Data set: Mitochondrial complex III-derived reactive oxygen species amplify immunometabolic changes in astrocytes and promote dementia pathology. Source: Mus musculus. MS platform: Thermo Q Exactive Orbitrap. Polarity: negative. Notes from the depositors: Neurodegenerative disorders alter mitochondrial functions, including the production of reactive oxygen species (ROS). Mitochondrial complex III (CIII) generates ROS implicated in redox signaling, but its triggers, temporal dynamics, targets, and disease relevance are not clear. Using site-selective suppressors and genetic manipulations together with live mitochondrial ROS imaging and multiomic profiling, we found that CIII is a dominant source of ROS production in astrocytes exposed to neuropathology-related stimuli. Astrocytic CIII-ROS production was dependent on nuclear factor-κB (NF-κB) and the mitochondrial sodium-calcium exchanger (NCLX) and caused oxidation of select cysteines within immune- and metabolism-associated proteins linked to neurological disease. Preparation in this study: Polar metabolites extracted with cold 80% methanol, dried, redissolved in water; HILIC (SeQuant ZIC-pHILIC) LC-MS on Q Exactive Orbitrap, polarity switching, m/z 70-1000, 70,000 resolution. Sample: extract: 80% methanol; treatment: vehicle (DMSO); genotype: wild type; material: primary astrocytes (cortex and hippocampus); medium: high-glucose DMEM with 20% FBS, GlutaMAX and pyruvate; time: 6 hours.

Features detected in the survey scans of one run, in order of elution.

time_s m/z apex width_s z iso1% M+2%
671 205.071 6.1e4 24 - - -
671 291.027 5.2e4 17 - - -
671 384.091 4.9e4 9 - - -
671 608.210 4.2e4 4 - - -
671 136.863 4.1e4 12 - - -
671 176.035 4.0e4 11 - - -
671 168.031 3.8e4 15 - - -
671 82.041 3.6e4 11 - - -
671 710.182 3.5e4 5 - - -
671 160.007 3.5e4 13 - - -
671 178.044 3.5e4 13 - - -
671 106.041 3.0e4 11 - - -
672 154.027 3.8e5 14 - - -
672 425.145 1.4e5 9 - - -
672 321.087 1.1e5 32 - - -
672 364.022 1.1e5 13 - - -
672 672.208 8.1e4 11 - - -
672 310.076 6.6e4 13 - - -
672 185.082 6.5e4 77 - - -
672 177.034 3.5e4 11 - - -
672 157.006 3.2e4 13 - - -
673 76.521 2.8e5 8 - - -
673 333.059 1.7e5 34 - - -
673 334.126 1.4e5 15 - - -
673 164.071 1.1e5 84 - - -
673 318.077 7.7e4 11 - - -
673 94.030 7.3e4 79 - - -
673 167.035 6.7e4 83 - - -
673 244.059 6.6e4 11 - - -
673 134.025 4.1e4 18 - - -
675 511.124 1.3e5 15 - - -
675 426.161 8.2e4 13 - - -
675 125.900 7.3e4 9 - - -
675 354.053 6.3e4 7 - - -
675 386.016 5.8e4 9 - - -
675 341.109 5.7e4 23 - - -
675 979.289 5.4e4 7 - - -
675 366.019 5.3e4 8 - - -
675 525.118 4.5e4 9 - - -
675 139.051 4.4e4 13 - - -
